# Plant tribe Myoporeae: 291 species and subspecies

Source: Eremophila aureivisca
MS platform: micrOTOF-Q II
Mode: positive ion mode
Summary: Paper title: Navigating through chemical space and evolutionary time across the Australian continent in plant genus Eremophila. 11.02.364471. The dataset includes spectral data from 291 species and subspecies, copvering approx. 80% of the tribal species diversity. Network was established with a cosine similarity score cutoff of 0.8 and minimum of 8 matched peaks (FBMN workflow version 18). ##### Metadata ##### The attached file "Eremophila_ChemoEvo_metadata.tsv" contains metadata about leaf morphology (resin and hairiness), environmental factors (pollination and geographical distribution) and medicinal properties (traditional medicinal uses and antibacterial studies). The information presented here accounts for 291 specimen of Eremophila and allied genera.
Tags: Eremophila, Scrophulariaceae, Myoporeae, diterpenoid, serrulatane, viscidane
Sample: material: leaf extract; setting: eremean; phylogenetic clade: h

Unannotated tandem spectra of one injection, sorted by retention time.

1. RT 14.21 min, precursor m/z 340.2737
69.0691 11
71.0490 7
81.0697 21
91.0584 8
93.0683 10
95.0859 12
99.0813 11
105.0682 14
107.0845 43
109.0710 6
109.0995 21
119.0859 20
121.0972 13
125.0956 15
127.1120 14
135.1130 14
136.1195 9
143.1059 12
145.1019 16
147.1182 12
149.1312 10
159.1164 21
161.1317 7
163.1456 7
173.1311 16
175.1492 10
185.1288 7
186.1319 6
189.1590 6
193.1605 10
199.1470 11
201.1631 100
202.1623 11
215.1924 11
269.2234 24
287.2354 11

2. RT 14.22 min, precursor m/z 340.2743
69.0674 11
71.0520 13
81.0711 28
93.0687 15
95.0861 18
105.0692 16
107.0855 45
109.0995 18
119.0868 25
121.0997 15
127.1107 13
135.1142 20
139.1124 14
145.0988 13
147.1168 28
148.1122 8
149.1324 15
157.0965 13
159.1160 22
161.1313 13
171.1171 20
173.1319 18
175.1497 10
185.1322 14
187.1480 11
189.1657 11
199.1584 9
201.1626 100
202.1664 18
213.1636 12
214.1605 8
215.1766 10
216.1845 15
269.2273 25
270.2378 13
287.2370 8

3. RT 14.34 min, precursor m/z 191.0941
65.0381 8
67.0536 11
77.0377 9
79.0532 37
81.0328 5
81.0702 16
83.0472 8
91.0536 100
92.0618 7
93.0704 28
95.0614 6
103.0537 10
104.0756 5
105.0336 5
105.0693 69
107.0518 7
107.0841 10
108.0513 5
109.0681 5
115.0533 15
117.0704 33
118.0738 6
119.0852 29
121.1038 6
128.0704 10
129.0709 15
130.0834 14
131.0904 8
133.1036 8
135.0430 42
142.0739 5
143.0845 7
145.0996 39
146.1417 6
147.0843 6
149.0953 8

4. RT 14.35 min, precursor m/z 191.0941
65.0383 4
67.0552 11
77.0396 7
79.0550 29
80.0560 6
81.0687 16
91.0539 100
92.0618 5
93.0701 25
103.0564 11
104.0609 5
105.0697 59
105.1096 3
106.0757 6
107.0497 11
107.0868 7
111.0456 6
115.0555 12
116.0587 4
117.0711 21
119.0500 5
119.0859 16
128.0583 5
129.0697 8
130.0753 20
131.0855 9
135.0449 43
135.1165 4
136.0470 4
143.0830 6
145.1011 53
147.0775 14
147.1154 4
147.1465 5
158.0663 5
175.1089 4

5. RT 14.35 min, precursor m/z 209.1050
67.0538 22
69.0684 8
79.0537 31
81.0723 30
83.0451 7
85.0653 7
91.0544 86
93.0695 58
105.0711 47
107.0480 9
107.0843 25
109.0640 9
115.0565 11
117.0672 34
119.0860 43
121.0655 11
121.0992 27
123.0504 8
123.0849 9
123.1145 7
130.0761 24
131.0828 7
133.1064 10
135.0449 55
135.1148 10
136.0440 9
143.0852 8
145.0665 8
145.1031 100
146.1022 11
147.0790 25
147.1163 7
149.0574 19
163.1116 18
173.1024 25
191.1091 12

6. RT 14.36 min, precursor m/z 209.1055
67.0552 12
69.0688 17
71.0540 8
77.0376 7
79.0532 35
80.0565 9
81.0692 44
82.0764 8
91.0556 80
93.0705 40
94.0709 7
103.0575 7
105.0698 61
107.0478 31
107.0839 15
117.0692 48
119.0856 45
121.0683 9
121.0985 11
123.0428 12
123.1154 12
129.0710 8
130.0760 32
131.0428 8
131.0843 13
135.0456 67
135.1160 16
143.0870 9
145.1012 100
146.1013 22
147.0799 21
148.0797 10
149.0924 7
163.1141 14
191.0975 9
192.1771 7

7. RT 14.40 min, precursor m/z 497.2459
67.0554 3
91.0554 9
93.0703 3
105.0690 7
117.0607 3
121.0640 3
143.0861 3
145.1024 10
147.0432 28
149.0604 4
151.0704 3
161.1325 3
163.1087 6
165.0544 3
173.1314 5
191.1070 100
192.1085 18
199.1527 4
207.1360 9
209.1180 23
209.2290 4
269.1923 4
279.1289 3
287.1983 3
297.1805 6
298.1767 3
315.1895 3
315.2225 5

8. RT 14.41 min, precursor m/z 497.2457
69.0697 5
91.0533 9
107.0876 4
109.1030 2
120.1012 3
121.0965 3
124.0507 2
125.0940 2
135.0388 3
135.1370 3
145.1007 12
147.0445 21
147.1171 4
149.0903 4
161.1285 2
163.1118 5
165.0502 3
173.0960 9
191.1071 100
192.1068 17
207.1385 3
207.1869 3
209.1122 11
210.1156 2
227.1616 4
257.1809 3
269.1841 5
270.1891 3
279.1782 2
287.1996 5
297.1880 7
299.2152 3
315.2084 4
425.2336 2

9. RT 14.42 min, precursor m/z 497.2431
69.0698 2
91.0530 6
107.0835 5
108.0946 2
109.1028 3
119.0518 2
119.0848 3
121.1013 3
145.1009 13
147.0439 20
147.0820 5
147.1136 6
163.1119 6
165.0517 3
173.0963 5
174.1005 2
189.1259 2
191.1060 100
192.1098 15
207.1417 2
208.1620 2
209.1167 14
210.1120 2
241.1831 2
257.1526 3
297.1848 3
315.1891 6
316.2296 2

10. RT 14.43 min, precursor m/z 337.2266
69.0694 35
79.0529 29
81.0695 50
85.0650 13
91.0540 29
93.0691 53
95.0855 51
105.0698 52
107.0864 45
109.1022 75
119.0844 38
121.1015 41
123.1174 17
127.1145 20
131.0887 17
133.1008 40
135.0435 15
135.1181 49
145.1014 100
146.1064 23
147.0798 59
147.1156 40
149.0587 12
149.0921 18
149.1332 19
151.0751 27
159.1200 15
161.0973 14
161.1319 25
163.1105 18
163.1448 13
173.0984 12
175.1111 17
179.1412 12
191.1064 77
192.1082 27

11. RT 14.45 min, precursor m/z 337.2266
67.0544 16
69.0707 40
79.0544 24
81.0706 62
83.0862 14
91.0553 32
93.0704 48
94.0726 13
95.0859 48
105.0690 59
107.0850 56
109.1015 100
111.1179 16
119.0852 30
121.0997 36
123.1180 18
127.1092 20
131.0832 20
133.1020 48
135.1174 50
145.1017 63
147.0799 77
147.1152 37
148.0842 25
149.0580 25
149.1306 32
151.0735 21
159.1192 14
163.1127 16
163.1494 19
175.1141 14
175.1451 15
185.1309 19
191.1062 40
192.1056 12
255.2089 14

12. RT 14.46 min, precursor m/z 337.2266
67.0548 21
69.0689 60
79.0531 39
81.0696 60
83.0848 17
91.0547 35
93.0697 77
95.0853 65
105.0690 77
107.0476 16
107.0852 59
109.1009 100
111.1186 27
119.0867 39
121.1014 54
123.1160 22
125.0584 18
127.1095 18
131.0852 27
133.1008 65
135.1166 85
145.1001 55
147.0803 67
147.1127 37
149.0582 21
149.1338 32
151.0772 16
159.1156 19
161.0961 22
161.1311 16
175.1122 16
175.1448 21
177.1660 16
191.1048 32
273.2277 17
301.2175 18

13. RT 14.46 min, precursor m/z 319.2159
67.0522 25
69.0697 100
79.0523 39
81.0696 42
83.0846 21
85.0648 16
91.0535 33
93.0701 49
95.0846 61
105.0695 81
107.0866 36
109.0990 49
110.0986 17
111.0806 18
111.1175 84
112.1222 16
119.0861 46
121.1011 61
123.0434 16
131.0855 36
133.1025 50
135.1168 26
139.1098 23
143.0844 18
145.0683 15
145.1053 27
147.0799 89
149.0977 21
151.0710 14
161.1022 33
163.1095 15
165.0917 15
173.0933 15
175.1095 27
185.1272 15
189.0995 22

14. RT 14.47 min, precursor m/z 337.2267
67.0537 16
69.0702 32
79.0545 32
81.0705 53
83.0841 18
91.0546 37
93.0702 55
95.0855 60
105.0691 58
107.0856 66
109.1001 100
110.1053 14
111.1169 26
119.0856 31
121.1008 48
123.1169 21
131.0868 21
133.1016 66
135.1172 62
139.1140 15
145.1024 36
147.0792 48
147.1174 38
149.0602 21
149.1336 27
151.0759 19
159.1193 15
161.0953 19
161.1296 17
163.1098 13
163.1480 13
175.1125 15
175.1494 13
191.1073 23
255.2125 12
301.2170 14

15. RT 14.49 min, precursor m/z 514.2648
91.0521 4
105.0689 6
107.0890 3
119.0867 3
131.1044 5
135.0480 3
145.1001 6
147.0423 6
149.0626 3
149.1041 3
163.1055 3
166.1224 3
173.0929 5
191.1068 100
191.1704 7
192.1143 16
207.1580 3
209.1201 26
210.1221 7
243.1391 2
253.2040 3
257.1413 3
271.2127 3
289.2167 5
294.2448 3
297.1838 5
299.2108 5
315.1953 7
317.2123 10
333.2068 4
335.2211 7
345.1524 2
497.3114 4

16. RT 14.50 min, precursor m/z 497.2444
91.0540 6
107.0859 2
135.0441 2
145.1020 6
147.0439 15
147.1138 3
161.0948 2
163.1120 6
173.0979 4
191.1075 100
192.1098 11
207.1389 3
209.1164 13
269.1893 2
287.1985 3
297.1844 4
315.1967 5

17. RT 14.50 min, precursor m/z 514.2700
91.0558 5
93.0704 2
99.0831 4
105.0704 3
145.0987 7
147.0458 6
147.0775 3
147.1147 4
149.0508 4
155.1349 4
163.1255 2
173.0946 7
191.1070 100
192.1105 10
193.1213 3
209.1169 26
210.1169 8
249.1489 3
271.2163 2
289.2320 2
297.1821 4
299.2000 3
315.1977 5
317.2117 9
317.2639 3
333.2371 3
335.2217 4
413.2431 2

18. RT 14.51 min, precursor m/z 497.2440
91.0532 7
105.0699 3
107.0842 3
125.0948 2
135.0434 3
145.1017 11
147.0442 19
147.1171 3
148.0466 3
161.0949 2
163.1106 6
173.0963 6
191.1068 100
192.1106 13
207.1360 5
209.1173 16
210.1206 3
287.2027 2
297.1834 3
315.1985 6

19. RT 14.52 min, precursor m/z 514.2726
91.0542 5
105.0707 2
145.1081 5
147.0453 8
147.1171 5
163.1127 6
173.0930 8
191.1073 100
192.1112 13
207.1350 3
209.1215 16
210.1096 3
243.1685 2
269.1957 2
271.2032 2
297.1802 2
299.2181 4
315.1989 9
317.2173 5
333.2034 3

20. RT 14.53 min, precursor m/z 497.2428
81.0701 2
91.0546 7
105.0702 3
107.0849 3
145.1010 7
147.0439 18
147.1144 3
163.1113 6
173.0958 6
191.1064 100
192.1105 13
207.1407 4
209.1177 15
210.1175 3
269.1895 2
287.2025 2
315.1967 5

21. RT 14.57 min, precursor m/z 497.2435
91.0546 7
105.0703 3
107.0851 2
145.1012 9
147.0449 18
147.1159 4
163.1113 5
173.0952 6
191.1070 100
192.1100 13
207.1382 4
209.1162 15
210.1194 2
287.1971 3
297.1857 3
315.1957 6

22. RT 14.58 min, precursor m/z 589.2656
91.0530 13
145.0972 8
147.0423 8
173.0994 10
191.1077 100
192.1177 16
209.1169 18
317.1798 5
351.1525 6
381.1768 9
431.1954 5
451.2218 5
525.2682 5
525.3468 6
553.2252 6
571.2589 7
572.2642 6
573.2938 7
589.2731 15

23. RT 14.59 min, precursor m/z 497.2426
91.0548 6
105.0702 3
107.0861 2
135.0429 2
145.1009 8
147.0438 22
147.1171 3
163.1106 6
173.0966 5
191.1065 100
192.1103 14
207.1360 4
209.1176 15
269.1911 3
287.1985 2
297.1805 4
315.1953 5

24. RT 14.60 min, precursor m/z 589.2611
91.0549 9
145.0990 3
163.1100 7
173.0982 4
191.1069 100
192.1109 14
209.1127 27
210.1210 4
230.1752 4
260.1055 3
285.0741 4
301.1560 4
381.1682 8
382.1693 3
405.1667 6
423.2102 5
433.1768 4
451.2557 3
525.2746 10
526.2553 3
527.2621 5
553.2841 5
571.2575 8
573.2840 5

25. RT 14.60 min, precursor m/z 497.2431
91.0541 7
105.0697 3
107.0856 3
145.1007 9
147.0444 20
147.1161 3
148.0476 2
163.1117 7
173.0953 5
191.1066 100
192.1107 12
207.1414 4
209.1167 15
269.1905 2
287.2030 3
297.1893 2
315.1950 6

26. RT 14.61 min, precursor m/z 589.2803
91.0530 17
145.0984 7
147.0437 13
163.1128 10
173.0950 11
191.1077 100
192.1097 14
209.1198 29
273.0771 9
286.0880 5
381.1646 9
382.1705 5
405.1803 6
431.6582 5
433.2269 5
451.2111 5
525.2797 4
571.2845 8
589.2779 23

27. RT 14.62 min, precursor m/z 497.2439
91.0547 6
105.0706 3
107.0856 2
145.1012 9
147.0443 21
147.1166 3
163.1117 6
173.0961 5
191.1068 100
192.1101 10
207.1378 5
209.1165 17
210.1218 2
269.1898 2
287.2030 2
297.1852 3
315.1967 6

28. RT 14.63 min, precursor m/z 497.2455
91.0550 6
107.0873 2
145.1010 7
147.0441 20
147.1156 2
148.0468 2
163.1115 8
173.0968 5
191.1068 100
192.1088 14
207.1378 5
209.1182 14
269.1899 2
287.1985 2
297.1839 3
315.1986 7

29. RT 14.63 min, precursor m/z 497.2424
91.0532 7
105.0710 3
107.0857 3
145.1018 8
147.0436 20
147.1162 3
161.0957 2
163.1126 5
173.0953 5
191.1068 100
192.1106 13
207.1368 4
209.1164 15
210.1204 2
287.1991 2
297.1833 3
315.1981 5

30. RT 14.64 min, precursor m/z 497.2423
91.0548 7
105.0699 3
107.0855 3
145.1012 8
147.0444 20
147.1165 4
148.0474 2
163.1118 5
173.0956 5
191.1071 100
192.1098 13
207.1389 5
209.1188 15
287.2003 2
297.1834 3
315.1963 5

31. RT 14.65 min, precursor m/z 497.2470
91.0547 6
105.0683 3
107.0850 3
145.1011 8
147.0442 19
147.1178 3
163.1136 5
173.0952 6
191.1069 100
192.1095 13
207.1379 4
209.1178 16
210.1225 2
287.1986 3
297.1858 4
315.1987 5

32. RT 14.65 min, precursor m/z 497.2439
91.0540 5
105.0692 3
107.0842 2
145.1012 7
147.0440 20
147.1164 3
163.1107 6
173.0965 5
191.1067 100
192.1100 12
207.1387 4
209.1176 16
210.1211 2
287.2003 2
297.1831 4
315.1949 5

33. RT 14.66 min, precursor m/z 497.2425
91.0543 6
107.0859 2
145.1006 7
147.0439 19
163.1112 5
173.0967 5
191.1065 100
192.1103 12
207.1380 4
209.1174 14
269.1876 2
287.2000 2
297.1844 3
315.1989 5

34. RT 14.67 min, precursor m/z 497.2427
91.0537 8
105.0695 3
107.0847 2
145.1013 8
147.0436 20
147.1165 3
148.0469 2
163.1126 5
173.0958 5
191.1069 100
192.1103 14
207.1367 3
209.1179 16
269.1889 2
287.1998 2
297.1858 3
315.1960 5

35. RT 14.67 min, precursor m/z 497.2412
91.0549 7
105.0696 2
145.1009 7
147.0437 20
163.1122 5
173.0966 4
191.1068 100
192.1105 11
207.1385 4
209.1170 16
210.1200 3
269.1888 2
287.2008 2
297.1833 3
315.1966 4

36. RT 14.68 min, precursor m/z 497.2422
91.0536 7
105.0699 3
107.0855 3
145.1019 8
147.0439 19
147.1149 3
163.1115 4
173.0963 5
191.1068 100
192.1098 13
207.1377 4
209.1179 15
269.1862 2
287.2033 2
297.1862 3
315.1979 3

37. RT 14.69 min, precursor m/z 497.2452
91.0535 6
105.0688 3
107.0845 2
145.1017 8
147.0440 18
147.1171 2
148.0471 2
163.1118 6
173.0957 5
191.1069 100
192.1103 14
207.1373 3
209.1186 13
210.1215 2
297.1829 3
315.1956 4

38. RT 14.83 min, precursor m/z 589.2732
91.0537 5
139.1150 3
145.0970 5
147.0475 6
147.1088 3
163.1104 9
163.1408 3
173.0970 4
174.1142 3
191.1076 100
191.2071 3
192.1132 11
193.1214 3
209.1161 42
210.1189 6
273.0718 9
317.2141 3
381.1796 4
405.1837 11
406.1925 4
466.3167 3
504.3689 3
527.2853 4
554.2663 4
571.2662 6
587.2771 3

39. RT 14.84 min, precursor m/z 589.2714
91.0568 5
105.0770 4
135.0433 2
145.0977 5
147.0427 4
147.1174 3
151.0688 2
163.1113 5
173.0974 6
191.1074 100
192.1053 7
209.1174 27
210.1168 5
273.0823 2
273.1114 3
285.0926 5
317.2134 5
379.1541 2
381.1676 4
382.1742 2
395.1843 2
405.1572 3
451.2163 4
469.2047 3
525.2675 2
527.2875 2
539.5469 2
571.2798 6

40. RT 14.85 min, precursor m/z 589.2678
91.0550 6
105.0711 3
135.0438 3
145.1030 5
147.1138 2
163.1102 4
173.0936 6
191.1062 100
192.1084 15
193.1197 2
209.1196 22
210.1221 5
273.0782 2
285.0769 2
286.0753 2
379.1571 3
381.1686 5
381.2177 5
405.1647 3
451.2117 2
525.2562 3
553.2509 2
571.2756 5
573.2787 3
